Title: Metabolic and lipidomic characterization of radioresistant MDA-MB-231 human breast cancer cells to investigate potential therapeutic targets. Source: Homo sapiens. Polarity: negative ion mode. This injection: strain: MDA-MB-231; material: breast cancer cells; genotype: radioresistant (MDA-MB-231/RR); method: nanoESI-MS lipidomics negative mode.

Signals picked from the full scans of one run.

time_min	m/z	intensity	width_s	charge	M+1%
0.12	791.4	2.8e3	3	-	-
0.12	744.6	2.7e3	7	-	-
0.12	578.1	6.6e3	6	-	-
0.12	808.3	6.4e3	3	-	-
0.12	567.1	6.2e3	6	-	-
0.12	607.3	5.7e3	4	-	-
0.12	758.4	3.9e3	6	-	-
0.12	540.0	3.4e3	8	1	57
0.12	810.6	3.1e3	4	-	-
0.13	887.6	6.1e3	6	1	47
0.13	722.6	4.4e3	1	-	-
0.13	598.0	3.9e3	3	-	-
0.13	609.8	5.8e3	6	-	-
0.13	616.1	5.4e3	8	-	-
0.13	595.5	3.4e3	1	-	-
0.13	783.1	2.8e3	7	-	-
0.13	637.0	2.8e3	8	-	-
0.13	613.7	4.2e3	9	-	-
0.13	745.6	3.5e3	4	-	-
0.13	773.5	3.4e3	3	-	-
0.13	766.5	3.8e3	3	-	-
0.13	818.1	3.6e3	1	-	-
0.13	835.9	4.3e3	5	-	-
0.13	630.8	4.2e3	2	-	-
0.13	1040.5	3.4e3	10	-	-
0.13	579.6	3.1e3	6	-	-
0.13	716.6	2.9e3	4	-	-
0.13	820.6	2.8e3	1	1	80
0.14	761.0	5.8e3	6	-	-
0.14	509.5	3.5e3	1	-	-
0.14	834.5	3.3e3	5	-	-
0.14	810.5	2.9e3	3	-	-
0.14	820.4	2.8e3	4	1	80
0.14	618.0	2.7e3	4	-	-
0.14	576.0	4.5e3	5	-	-
0.14	534.0	3.6e3	3	-	-
0.14	776.5	2.8e3	8	-	-
0.14	560.8	7.2e3	6	-	-
0.14	550.3	4.4e3	3	-	-
0.14	606.6	4.2e3	1	-	-
0.14	549.3	3.0e3	4	-	-
0.14	1087.6	2.9e3	4	1	95
0.14	749.4	2.9e3	1	-	-
0.14	604.8	2.7e3	9	-	-
0.14	628.2	2.7e3	10	-	-
0.14	863.6	4.5e3	4	-	-
0.14	593.4	3.4e3	1	-	-
0.14	832.0	3.1e3	4	-	-
0.15	784.0	4.3e3	10	-	-
0.15	511.2	4.1e3	5	-	-
0.15	774.5	3.3e3	6	-	-
0.15	884.6	2.7e3	5	-	-
0.15	718.6	6.0e3	6	-	-
0.15	558.0	4.4e3	11	-	-
0.15	757.7	4.1e3	6	-	-
0.15	721.5	3.8e3	2	-	-
0.15	1089.2	3.1e3	2	1	72
0.15	626.2	3.1e3	6	-	-
0.15	785.0	5.6e3	2	-	-
0.15	511.1	4.9e3	3	-	-
0.15	580.0	4.1e3	3	-	-
0.15	632.8	3.9e3	1	-	-
0.15	568.4	3.5e3	1	-	-
0.15	600.8	3.1e3	5	-	-
0.15	844.3	3.0e3	6	1	64
0.15	591.3	3.0e3	2	-	-
0.15	1068.8	2.9e3	6	-	-
0.15	510.8	4.9e3	3	-	-
0.15	577.2	3.7e3	5	-	-
0.15	1063.8	3.2e3	2	-	-
0.15	749.6	3.2e3	7	-	-
0.15	1064.1	3.0e3	7	-	-
0.15	641.2	2.9e3	8	-	-
0.16	790.3	4.4e3	2	-	-
0.16	617.1	4.0e3	2	-	-
0.16	557.9	3.9e3	2	-	-
0.16	540.2	3.6e3	8	-	-
0.16	1088.0	3.0e3	8	-	-
0.16	600.5	3.0e3	1	-	-
0.16	607.7	6.0e3	2	-	-
0.16	578.0	5.7e3	6	-	-
0.16	762.5	4.0e3	4	-	-
0.16	783.7	3.0e3	1	-	-
0.16	1061.0	2.8e3	7	-	-
0.16	722.8	2.8e3	3	-	-
0.16	787.6	6.4e3	3	-	-
0.16	592.2	4.8e3	5	-	-
0.16	590.5	3.3e3	3	-	-
0.16	1068.0	3.2e3	5	-	-
0.16	508.6	3.1e3	2	-	-
0.16	862.6	2.7e3	4	-	-
0.16	887.6	5.8e3	4	-	-
0.16	568.1	5.2e3	8	-	-
0.16	784.7	4.8e3	11	-	-
0.16	761.9	2.9e3	1	-	-
0.16	732.2	2.8e3	4	-	-
0.16	608.2	6.3e3	1	-	-
0.16	722.5	4.8e3	6	1	47
0.16	809.9	4.3e3	5	-	-
0.16	640.1	3.1e3	11	-	-
0.16	1038.5	3.0e3	10	-	-
0.17	606.2	5.2e3	4	-	-
0.17	614.1	4.8e3	2	-	-
0.17	595.5	4.2e3	3	-	-
0.17	719.6	4.0e3	8	-	-
0.17	886.9	3.7e3	1	-	-
0.17	533.0	3.6e3	8	-	-
0.17	844.4	2.8e3	4	-	-
0.17	887.6	4.9e3	2	-	-
0.17	599.6	2.7e3	1	-	-
0.17	578.9	3.6e3	8	-	-
0.17	551.4	3.0e3	3	-	-
0.17	721.5	2.9e3	5	-	-
0.18	748.6	5.6e3	4	-	-
0.18	863.9	4.0e3	2	-	-
0.18	1062.7	2.7e3	4	-	-
0.18	577.5	3.7e3	4	-	-
0.18	576.4	3.6e3	2	-	-
0.18	606.3	4.9e3	3	-	-
0.18	833.6	3.4e3	2	-	-
0.18	535.7	6.9e3	3	-	-
0.18	1041.7	2.9e3	10	-	-
0.18	1061.4	2.9e3	3	-	-
0.18	1036.6	2.9e3	5	-	-
0.18	747.1	2.8e3	1	-	-
0.18	638.0	2.7e3	12	-	-
0.19	588.0	5.6e3	8	-	-
0.19	1039.2	3.5e3	8	-	-
0.19	612.2	6.1e3	5	-	-
0.19	508.7	4.1e3	4	-	-
0.19	886.7	3.9e3	1	-	-
0.19	551.9	3.4e3	7	-	-
0.19	617.2	3.3e3	5	-	-
0.19	764.3	2.8e3	2	-	-
0.19	511.3	4.7e3	2	-	-
0.19	600.0	4.0e3	8	-	-
0.19	632.1	3.5e3	7	-	-
0.20	511.0	4.8e3	8	-	-
0.20	595.2	4.4e3	4	-	-
0.20	580.2	4.3e3	12	-	-
0.20	790.8	3.5e3	2	-	-
0.20	883.6	3.0e3	5	-	-
0.20	636.1	3.0e3	12	-	-
0.20	590.1	5.6e3	11	-	-
0.20	560.1	5.4e3	7	-	-
0.20	1039.7	3.5e3	1	-	-
0.20	589.1	4.6e3	6	-	-
0.20	831.6	3.7e3	1	-	-
0.20	775.5	3.6e3	7	-	-
0.20	746.5	2.9e3	4	-	-
0.20	641.0	2.7e3	5	-	-
0.20	592.2	4.8e3	3	-	-
0.20	578.5	4.3e3	1	-	-
0.20	626.1	3.4e3	5	1	55
0.20	833.4	3.4e3	11	-	-
0.20	640.0	3.3e3	4	-	-
0.20	886.2	3.1e3	4	-	-
0.20	548.9	2.7e3	6	-	-
0.21	539.2	6.4e3	5	-	-
0.21	583.6	6.3e3	6	-	-
0.21	606.6	6.1e3	10	-	-
0.21	633.2	3.5e3	1	-	-
0.21	539.6	3.0e3	1	-	-
0.21	548.1	2.8e3	8	-	-
0.21	578.2	6.8e3	6	-	-
0.21	1062.7	3.4e3	2	-	-
0.21	832.5	3.0e3	8	-	-
0.21	618.0	2.8e3	6	-	-
0.21	806.8	5.3e3	3	-	-
0.21	632.9	5.0e3	10	-	-
0.21	614.0	4.3e3	6	-	-
0.21	590.8	3.4e3	2	-	-
0.21	535.6	6.5e3	2	-	-
0.21	611.4	6.1e3	8	-	-
0.21	749.5	3.4e3	3	-	-
0.21	533.0	3.2e3	9	-	-
0.21	762.7	2.7e3	1	-	-
0.21	764.5	2.7e3	6	-	-
0.21	576.1	4.8e3	10	-	-
0.21	718.6	4.7e3	5	-	-
0.21	550.0	4.6e3	9	-	-
0.21	835.5	3.9e3	5	-	-
0.21	615.0	3.7e3	4	-	-
0.21	805.5	3.5e3	2	-	-
0.21	549.1	3.5e3	10	-	-
0.21	534.1	3.4e3	4	-	-
0.21	776.8	3.0e3	2	-	-
0.21	624.2	2.8e3	7	-	-
0.22	887.6	6.5e3	5	-	-
0.22	616.0	6.2e3	9	1	51
0.22	596.2	5.9e3	5	-	-
0.22	766.6	3.6e3	2	1	55
0.22	534.2	4.8e3	11	-	-
0.22	551.3	4.8e3	2	-	-
0.22	581.0	3.4e3	8	-	-
0.22	591.6	3.0e3	4	-	-
0.22	607.2	6.6e3	2	-	-
0.22	612.5	6.2e3	6	-	-
0.22	581.1	4.0e3	8	-	-
0.22	864.6	3.5e3	4	1	82
